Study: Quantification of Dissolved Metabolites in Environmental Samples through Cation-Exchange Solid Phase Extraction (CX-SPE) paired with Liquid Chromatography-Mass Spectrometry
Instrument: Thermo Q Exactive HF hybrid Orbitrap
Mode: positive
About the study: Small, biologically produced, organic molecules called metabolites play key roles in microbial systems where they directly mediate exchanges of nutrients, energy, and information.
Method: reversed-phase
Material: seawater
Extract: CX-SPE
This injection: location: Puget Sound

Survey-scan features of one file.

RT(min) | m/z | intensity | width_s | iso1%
0.62 | 102.034 | 1.0e7 | 1 | -
0.62 | 154.990 | 2.3e6 | 2 | -
0.62 | 223.988 | 8.2e5 | 1 | -
0.62 | 109.522 | 5.9e5 | 2 | -
0.62 | 149.023 | 5.6e5 | 3 | -
0.63 | 214.090 | 1.3e8 | 2 | 11
0.63 | 118.065 | 2.3e7 | 2 | 9
0.63 | 158.027 | 8.3e6 | 2 | 6
0.63 | 141.001 | 4.9e6 | 2 | -
0.63 | 262.888 | 1.6e6 | 1 | -
0.63 | 113.964 | 8.5e5 | 2 | -
0.63 | 215.090 | 8.2e5 | 2 | -
0.63 | 212.074 | 6.6e5 | 2 | -
0.63 | 167.013 | 3.5e6 | 2 | -
0.63 | 142.939 | 3.4e6 | 2 | -
0.63 | 111.021 | 2.4e6 | 2 | -
0.63 | 125.986 | 2.0e6 | 2 | -
0.63 | 112.018 | 9.3e5 | 2 | -
0.63 | 139.988 | 7.6e5 | 2 | -
0.63 | 128.951 | 7.2e5 | 1 | -
0.63 | 284.870 | 6.8e5 | 1 | -
0.63 | 169.977 | 4.8e5 | 2 | -
0.64 | 164.921 | 7.0e6 | 2 | -
0.64 | 195.013 | 9.2e5 | 2 | -
0.65 | 222.879 | 1.8e6 | 2 | -
0.65 | 216.995 | 1.8e6 | 2 | -
0.65 | 142.948 | 1.2e6 | 2 | -
0.65 | 280.838 | 1.1e6 | 2 | -
0.65 | 238.977 | 1.1e6 | 2 | -
0.65 | 282.835 | 6.6e5 | 2 | -
0.65 | 338.797 | 6.1e5 | 2 | -
0.65 | 340.794 | 5.4e5 | 2 | -
0.65 | 224.876 | 4.9e5 | 2 | -
0.65 | 164.930 | 2.2e6 | 2 | -
0.66 | 256.821 | 3.4e6 | 2 | -
0.66 | 254.824 | 2.7e6 | 2 | -
0.66 | 314.779 | 2.4e6 | 2 | -
0.66 | 196.865 | 2.1e6 | 2 | -
0.66 | 198.862 | 1.9e6 | 2 | -
0.66 | 372.738 | 1.6e6 | 2 | -
0.66 | 258.818 | 1.6e6 | 2 | -
0.66 | 138.907 | 1.6e6 | 2 | -
0.66 | 316.777 | 1.5e6 | 2 | -
0.66 | 312.782 | 1.4e6 | 2 | -
0.66 | 374.735 | 1.3e6 | 2 | -
0.66 | 430.697 | 1.1e6 | 2 | -
0.66 | 140.904 | 1.1e6 | 2 | -
0.66 | 432.694 | 9.9e5 | 2 | -
0.66 | 370.741 | 8.2e5 | 2 | -
0.66 | 490.653 | 5.8e5 | 2 | -
0.66 | 200.859 | 5.5e5 | 2 | -
0.66 | 434.691 | 5.5e5 | 2 | -
0.66 | 241.924 | 5.2e5 | 2 | -
0.66 | 376.732 | 5.2e5 | 2 | -
0.66 | 259.148 | 5.2e5 | 1 | -
0.66 | 488.656 | 4.9e5 | 2 | -
0.66 | 264.853 | 4.9e5 | 2 | -
0.66 | 428.700 | 4.8e5 | 2 | -
0.66 | 157.074 | 1.5e7 | 2 | 6
0.66 | 111.069 | 4.5e6 | 1 | -
0.66 | 183.965 | 3.5e6 | 3 | -
0.66 | 206.894 | 1.6e6 | 3 | -
0.66 | 156.077 | 1.5e6 | 2 | -
0.66 | 208.891 | 1.1e6 | 2 | -
0.66 | 184.949 | 8.2e5 | 2 | -
0.66 | 206.931 | 6.9e5 | 2 | -
0.66 | 151.035 | 6.8e5 | 2 | 13
0.66 | 147.077 | 5.7e5 | 1 | -
0.66 | 299.882 | 5.0e5 | 2 | -
0.67 | 122.081 | 8.4e6 | 2 | -
0.67 | 216.923 | 4.5e6 | 2 | 2
0.67 | 435.105 | 1.1e6 | 2 | -
0.67 | 174.011 | 1.1e6 | 3 | -
0.67 | 129.052 | 9.4e5 | 2 | -
0.67 | 336.862 | 7.8e5 | 2 | -
0.67 | 414.839 | 7.6e5 | 1 | 22
0.67 | 276.895 | 6.8e5 | 2 | -
0.67 | 278.893 | 4.8e5 | 2 | -
0.67 | 152.029 | 4.7e5 | 4 | -
0.68 | 377.146 | 1.4e7 | 3 | -
0.68 | 226.952 | 7.0e6 | 2 | -
0.68 | 236.072 | 4.5e6 | 4 | 10
0.68 | 278.903 | 2.8e6 | 2 | -
0.68 | 158.964 | 2.7e6 | 2 | -
0.68 | 218.936 | 2.4e6 | 2 | -
0.68 | 90.977 | 2.4e6 | 2 | -
0.68 | 376.143 | 1.8e6 | 4 | -
0.68 | 179.056 | 1.8e6 | 2 | -
0.68 | 356.881 | 1.5e6 | 2 | 18
0.68 | 185.042 | 1.5e6 | 2 | 5
0.68 | 144.063 | 1.4e6 | 1 | -
0.68 | 137.038 | 9.5e5 | 2 | -
0.68 | 424.868 | 9.2e5 | 2 | 17
0.68 | 445.133 | 8.9e5 | 2 | -
0.68 | 300.885 | 7.9e5 | 2 | -
0.68 | 277.098 | 6.8e5 | 4 | -
0.68 | 220.935 | 6.5e5 | 2 | -
0.68 | 346.891 | 5.3e5 | 2 | -
0.68 | 185.115 | 5.2e5 | 4 | -
0.68 | 364.903 | 5.1e5 | 3 | -
0.68 | 294.939 | 5.1e5 | 2 | -
0.68 | 288.922 | 5.0e5 | 2 | 31
0.68 | 133.983 | 2.7e6 | 2 | -
0.68 | 308.862 | 1.3e6 | 1 | -
0.68 | 191.054 | 1.1e6 | 2 | -
0.68 | 165.926 | 1.0e6 | 2 | -
0.68 | 233.913 | 9.8e5 | 2 | -
0.68 | 310.859 | 8.9e5 | 1 | -
0.68 | 223.884 | 6.5e5 | 1 | -
0.68 | 381.892 | 5.5e5 | 1 | -
0.69 | 243.942 | 5.6e6 | 2 | -
0.69 | 335.881 | 3.7e6 | 2 | -
0.69 | 250.903 | 2.7e6 | 2 | -
0.69 | 175.954 | 2.1e6 | 2 | -
0.69 | 393.840 | 9.8e5 | 1 | -
0.69 | 252.900 | 8.5e5 | 2 | -
0.69 | 311.929 | 8.3e5 | 1 | -
0.69 | 318.891 | 6.9e5 | 1 | -
0.69 | 395.837 | 6.4e5 | 1 | -
0.69 | 396.907 | 5.7e5 | 1 | -
0.69 | 107.967 | 2.2e7 | 2 | -
0.69 | 157.074 | 1.5e7 | 2 | 6
0.69 | 111.069 | 4.6e6 | 2 | 5
0.69 | 144.982 | 4.3e6 | 1 | 4
0.69 | 106.087 | 3.5e6 | 3 | 5
0.69 | 420.858 | 3.4e6 | 2 | -
0.69 | 260.932 | 3.1e6 | 1 | -
0.69 | 505.836 | 2.6e6 | 2 | -
0.69 | 590.814 | 2.1e6 | 1 | -
0.69 | 345.910 | 2.0e6 | 1 | -
0.69 | 156.077 | 1.6e6 | 2 | -
0.69 | 328.919 | 1.2e6 | 2 | -
0.69 | 675.791 | 1.2e6 | 1 | -
0.69 | 422.855 | 1.2e6 | 1 | -
0.69 | 430.887 | 1.2e6 | 1 | -
0.69 | 337.878 | 1.0e6 | 1 | -
0.69 | 252.144 | 9.1e5 | 2 | -
0.69 | 175.119 | 8.3e5 | 2 | -
0.69 | 413.897 | 8.2e5 | 1 | -
0.69 | 507.833 | 8.2e5 | 2 | -
0.69 | 334.876 | 7.9e5 | 2 | -
0.69 | 760.769 | 7.6e5 | 1 | -
0.69 | 592.811 | 6.1e5 | 2 | -
0.69 | 110.072 | 4.7e5 | 2 | -
0.70 | 277.922 | 1.8e7 | 2 | -
0.70 | 362.900 | 1.7e7 | 2 | -
0.70 | 447.878 | 1.1e7 | 1 | -
0.70 | 192.945 | 1.0e7 | 2 | -
0.70 | 532.855 | 6.7e6 | 1 | -
0.70 | 129.066 | 4.3e6 | 3 | 4
0.70 | 617.833 | 3.5e6 | 1 | -
0.70 | 702.810 | 2.3e6 | 1 | -
0.70 | 231.116 | 2.2e6 | 8 | 9
0.70 | 787.788 | 1.4e6 | 1 | -
0.70 | 378.874 | 1.3e6 | 1 | -
0.70 | 632.079 | 1.2e6 | 2 | -
0.70 | 463.852 | 1.0e6 | 1 | -
0.70 | 293.896 | 1.0e6 | 2 | -
0.70 | 872.766 | 8.1e5 | 1 | -
0.70 | 123.941 | 7.1e5 | 2 | -
0.70 | 249.898 | 7.0e5 | 2 | -
0.70 | 548.829 | 6.9e5 | 1 | -
0.70 | 419.854 | 6.4e5 | 2 | -
0.70 | 802.034 | 5.3e5 | 1 | -
0.70 | 526.838 | 5.3e5 | 2 | -
0.70 | 504.831 | 5.0e5 | 2 | -
0.70 | 103.051 | 4.9e5 | 3 | -
0.70 | 462.124 | 3.5e6 | 2 | -
0.70 | 121.032 | 2.3e6 | 3 | 5
0.70 | 547.101 | 2.0e6 | 2 | -
0.70 | 104.071 | 1.3e6 | 3 | -
0.70 | 147.077 | 1.1e6 | 3 | -
0.70 | 130.050 | 9.7e5 | 3 | -
0.70 | 717.057 | 8.0e5 | 2 | -
0.70 | 441.860 | 7.6e5 | 2 | -
0.70 | 461.120 | 4.7e5 | 2 | -
0.71 | 275.992 | 8.9e5 | 2 | -
0.71 | 360.969 | 4.9e5 | 2 | -
0.71 | 93.074 | 1.3e6 | 5 | -
0.72 | 372.191 | 9.4e6 | 3 | -
0.72 | 169.072 | 3.8e6 | 2 | 6
0.72 | 148.061 | 1.2e6 | 3 | -
0.72 | 371.187 | 1.2e6 | 3 | -
0.72 | 121.102 | 8.8e5 | 2 | -
0.72 | 130.047 | 8.5e5 | 5 | -
0.72 | 276.976 | 8.4e5 | 2 | -
0.72 | 162.076 | 8.4e5 | 3 | -
0.72 | 218.114 | 6.7e5 | 3 | 12
0.72 | 176.103 | 5.0e5 | 3 | -
0.72 | 194.120 | 4.9e5 | 2 | -
0.72 | 124.100 | 9.9e7 | 3 | 0
0.72 | 118.087 | 5.1e7 | 3 | 5
0.72 | 132.102 | 2.6e7 | 2 | 6
0.72 | 135.048 | 1.8e7 | 2 | 5
0.72 | 123.115 | 1.7e7 | 3 | 5
0.72 | 150.113 | 6.7e6 | 2 | 5
0.72 | 122.109 | 3.8e6 | 3 | -
0.72 | 184.003 | 2.7e6 | 5 | 5
0.72 | 116.071 | 2.2e6 | 3 | 6
0.72 | 111.056 | 2.0e6 | 2 | 5
0.72 | 148.097 | 1.3e6 | 4 | 7
0.72 | 185.945 | 1.1e6 | 2 | -
0.72 | 161.092 | 9.6e5 | 3 | -
0.72 | 236.149 | 9.6e5 | 2 | -
0.72 | 178.108 | 8.9e5 | 3 | -
0.72 | 176.092 | 7.4e5 | 4 | -
0.72 | 130.086 | 7.2e5 | 4 | -
0.72 | 136.022 | 5.8e5 | 11 | -
0.72 | 160.097 | 5.3e5 | 5 | -
0.73 | 162.113 | 2.6e6 | 3 | 7
0.73 | 123.097 | 2.5e6 | 3 | -
0.73 | 102.092 | 2.2e6 | 16 | -
0.73 | 353.056 | 1.9e6 | 2 | 11
0.73 | 99.056 | 1.0e6 | 2 | -
0.73 | 185.067 | 9.7e5 | 2 | -
0.73 | 225.030 | 6.8e5 | 5 | -
0.73 | 93.022 | 6.3e5 | 11 | -
0.73 | 173.092 | 6.2e5 | 4 | -
0.73 | 188.092 | 1.5e6 | 4 | -
0.73 | 179.074 | 9.5e5 | 2 | -
0.73 | 143.082 | 8.6e5 | 3 | -
0.73 | 176.128 | 7.0e5 | 3 | -
0.73 | 113.035 | 6.7e5 | 4 | -
0.73 | 199.975 | 5.4e5 | 4 | -
0.73 | 146.081 | 5.3e5 | 3 | -
0.73 | 190.108 | 4.8e5 | 4 | -
0.74 | 115.087 | 1.9e6 | 2 | -
0.74 | 274.122 | 1.3e6 | 3 | 13
0.74 | 160.987 | 1.2e6 | 5 | -
0.74 | 142.977 | 8.1e5 | 5 | -
0.74 | 98.061 | 5.1e5 | 2 | -
0.74 | 126.137 | 1.4e7 | 2 | 6
0.74 | 117.049 | 1.3e7 | 2 | 1
0.74 | 182.015 | 7.6e6 | 5 | 1
0.74 | 141.001 | 3.1e6 | 172 | -
0.74 | 256.080 | 1.7e6 | 2 | 6
0.74 | 112.051 | 1.1e6 | 2 | -
0.74 | 199.169 | 9.6e5 | 2 | -
0.74 | 125.130 | 9.4e5 | 2 | -
0.74 | 183.016 | 8.1e5 | 5 | -
0.74 | 128.057 | 8.0e5 | 2 | -
0.74 | 193.155 | 4.8e5 | 2 | -
0.75 | 100.076 | 1.7e6 | 13 | -
0.75 | 217.089 | 5.4e5 | 85 | -
0.75 | 114.092 | 1.6e6 | 3 | -
0.75 | 127.050 | 8.7e5 | 5 | -
0.76 | 139.143 | 1.3e6 | 3 | 8
0.76 | 216.142 | 9.8e5 | 2 | -
0.76 | 204.033 | 8.2e5 | 4 | -
0.76 | 158.003 | 5.3e5 | 2 | -
0.76 | 131.082 | 7.3e5 | 3 | -
0.76 | 272.023 | 7.2e5 | 1 | -
0.76 | 259.148 | 5.8e5 | 3 | -
0.76 | 187.006 | 4.8e5 | 4 | -
0.77 | 143.083 | 1.8e6 | 2 | -
0.77 | 201.033 | 5.4e5 | 6 | -
0.77 | 181.011 | 2.3e8 | 5 | 0
0.77 | 180.008 | 4.2e6 | 5 | -
0.77 | 138.974 | 1.7e6 | 3 | -
0.77 | 129.102 | 9.5e5 | 3 | -
0.78 | 102.034 | 3.4e6 | 7 | -
0.78 | 113.071 | 1.2e6 | 4 | -
0.78 | 321.078 | 9.7e5 | 3 | 28
0.78 | 134.081 | 8.1e5 | 5 | -
0.78 | 146.118 | 8.0e5 | 3 | -
0.78 | 189.124 | 5.9e5 | 2 | -
0.78 | 167.013 | 3.7e6 | 9 | -
0.78 | 154.990 | 2.1e6 | 9 | 5
0.78 | 202.994 | 1.7e6 | 3 | -
0.78 | 139.018 | 1.4e6 | 7 | -
0.78 | 120.024 | 1.2e6 | 8 | -
0.78 | 143.040 | 1.2e6 | 4 | -
0.78 | 110.060 | 6.9e5 | 2 | -
0.78 | 152.071 | 5.8e5 | 6 | -
0.78 | 130.008 | 5.5e5 | 9 | -
0.78 | 111.040 | 5.3e5 | 8 | -
0.79 | 136.994 | 2.7e6 | 2 | 4
0.79 | 127.073 | 2.6e6 | 2 | 3
0.79 | 267.139 | 5.6e5 | 2 | -
0.79 | 130.050 | 4.9e5 | 3 | -
0.80 | 110.020 | 1.8e6 | 9 | -
0.80 | 97.040 | 9.9e5 | 3 | -
0.80 | 112.062 | 7.5e5 | 2 | -
0.81 | 432.029 | 5.7e5 | 4 | 15
0.81 | 375.038 | 1.5e6 | 3 | 10
0.81 | 705.104 | 7.4e5 | 2 | 25
0.81 | 176.001 | 5.2e5 | 2 | -
0.82 | 353.056 | 5.2e7 | 3 | 12
0.82 | 237.032 | 2.0e6 | 4 | -
0.82 | 141.047 | 1.9e6 | 3 | 7
0.82 | 352.059 | 1.7e6 | 3 | -
0.82 | 225.524 | 1.1e6 | 3 | 17
0.82 | 216.518 | 1.1e6 | 3 | 15
0.83 | 96.045 | 3.0e6 | 2 | 5
0.83 | 124.040 | 2.3e6 | 3 | 7
0.84 | 155.082 | 9.7e5 | 4 | 9
0.86 | 111.056 | 6.1e5 | 3 | -
0.88 | 142.080 | 5.6e7 | 3 | 7
0.88 | 281.141 | 3.6e6 | 2 | -
0.88 | 163.056 | 2.9e6 | 2 | 7
0.88 | 282.147 | 2.0e6 | 2 | 15
0.88 | 97.085 | 2.0e6 | 2 | -
0.88 | 98.091 | 7.6e5 | 2 | -
0.88 | 303.123 | 6.5e5 | 2 | -
0.88 | 141.074 | 1.8e8 | 3 | 7
0.88 | 138.055 | 4.7e6 | 3 | 8
0.88 | 164.062 | 8.7e5 | 2 | -
0.88 | 140.068 | 6.4e5 | 2 | -
0.89 | 158.027 | 5.7e6 | 162 | -
0.89 | 158.962 | 2.3e6 | 2 | -
0.89 | 99.056 | 2.0e6 | 2 | -
0.89 | 236.072 | 1.4e6 | 2 | 11
0.89 | 303.884 | 1.4e6 | 2 | -
0.89 | 199.127 | 1.3e6 | 1 | 4
0.89 | 99.513 | 1.3e6 | 1 | -
0.89 | 111.021 | 9.6e5 | 1 | -
0.89 | 184.986 | 8.8e5 | 1 | -
0.89 | 139.988 | 7.7e5 | 1 | -
0.89 | 186.956 | 7.2e5 | 2 | -
0.89 | 195.088 | 7.0e5 | 1 | -
0.89 | 275.889 | 7.0e5 | 1 | -
0.89 | 116.972 | 6.1e5 | 1 | -
0.89 | 128.951 | 5.9e5 | 6 | -
0.89 | 100.510 | 5.7e5 | 1 | -
0.89 | 176.972 | 5.7e5 | 5 | -
0.89 | 148.977 | 5.0e5 | 3 | -
0.89 | 95.050 | 6.9e6 | 159 | 6
0.89 | 295.006 | 8.7e5 | 2 | 11
0.89 | 102.971 | 8.2e5 | 3 | -
0.90 | 146.093 | 1.2e6 | 2 | -
0.90 | 134.118 | 7.5e5 | 2 | -
0.90 | 159.969 | 7.0e5 | 157 | -
0.90 | 215.090 | 6.5e5 | 130 | -
0.90 | 116.071 | 4.3e7 | 2 | 5
0.90 | 153.074 | 2.7e7 | 2 | 5
0.90 | 171.084 | 2.5e7 | 2 | 5
0.90 | 230.048 | 6.9e6 | 1 | 9
0.90 | 133.099 | 3.4e6 | 2 | 6
0.90 | 160.133 | 3.2e6 | 2 | 7
0.90 | 154.077 | 2.2e6 | 2 | -
0.90 | 172.088 | 2.0e6 | 2 | 12
0.90 | 98.061 | 1.9e6 | 2 | -
0.90 | 195.027 | 1.3e6 | 2 | -
0.90 | 127.087 | 8.1e5 | 2 | -
0.90 | 120.056 | 7.8e5 | 2 | -
0.90 | 125.079 | 5.2e5 | 2 | -
0.90 | 143.118 | 5.1e5 | 2 | -
0.91 | 124.040 | 1.2e7 | 2 | 6
0.91 | 166.086 | 4.8e6 | 2 | 10
0.91 | 94.066 | 4.7e6 | 2 | 6
0.91 | 132.102 | 4.5e6 | 2 | 5
0.91 | 216.033 | 9.8e5 | 1 | -
0.91 | 138.092 | 8.0e5 | 2 | -
0.91 | 157.097 | 6.8e5 | 2 | -
0.91 | 196.097 | 5.4e5 | 2 | -
0.91 | 194.118 | 5.0e5 | 2 | -
0.91 | 156.102 | 4.8e5 | 2 | -
0.91 | 96.045 | 6.2e7 | 1 | 6
0.91 | 117.041 | 1.5e7 | 1 | 5
0.91 | 117.103 | 8.0e6 | 2 | 5
0.91 | 139.050 | 3.1e6 | 2 | 7
0.91 | 224.128 | 1.9e6 | 2 | 11
0.91 | 158.081 | 9.2e5 | 2 | -
0.91 | 130.050 | 7.0e5 | 2 | -
0.91 | 109.077 | 6.5e5 | 2 | -
0.91 | 179.017 | 6.3e5 | 3 | -
0.91 | 160.097 | 4.7e5 | 3 | -
0.92 | 202.017 | 1.9e7 | 2 | 7
0.92 | 110.061 | 2.4e6 | 2 | 6
0.92 | 322.017 | 1.7e6 | 2 | 12
0.92 | 403.043 | 1.4e6 | 2 | 15
0.92 | 482.001 | 6.6e5 | 2 | -
0.92 | 104.043 | 6.2e5 | 2 | -
0.92 | 484.068 | 5.1e5 | 2 | -
0.92 | 116.035 | 1.5e7 | 2 | -
0.92 | 202.180 | 4.9e6 | 2 | 11
0.92 | 136.062 | 2.1e6 | 2 | -
0.92 | 283.058 | 8.5e5 | 2 | -
0.92 | 147.055 | 7.5e5 | 2 | -
0.92 | 337.990 | 7.2e5 | 2 | -
0.92 | 97.077 | 6.7e5 | 2 | -
0.92 | 363.044 | 6.5e5 | 2 | -
0.92 | 233.150 | 5.4e5 | 2 | -
0.92 | 128.030 | 5.4e5 | 2 | -
0.93 | 140.034 | 1.2e6 | 2 | -
0.93 | 122.034 | 7.9e5 | 3 | -
0.93 | 98.024 | 5.1e5 | 2 | -
0.93 | 340.028 | 4.8e5 | 2 | -
0.93 | 155.054 | 1.5e7 | 2 | 4
0.93 | 151.097 | 4.2e6 | 2 | 6
0.93 | 114.055 | 2.9e6 | 2 | -
0.93 | 168.123 | 1.2e6 | 2 | -
0.93 | 132.066 | 9.0e5 | 2 | -
0.94 | 173.079 | 3.6e6 | 2 | 5
0.94 | 152.071 | 3.1e6 | 2 | -
0.94 | 152.057 | 1.9e6 | 2 | -
0.94 | 196.155 | 1.8e6 | 2 | 7
0.94 | 99.045 | 7.1e5 | 3 | -
0.94 | 125.071 | 7.3e5 | 2 | -
0.94 | 107.050 | 5.3e5 | 2 | -
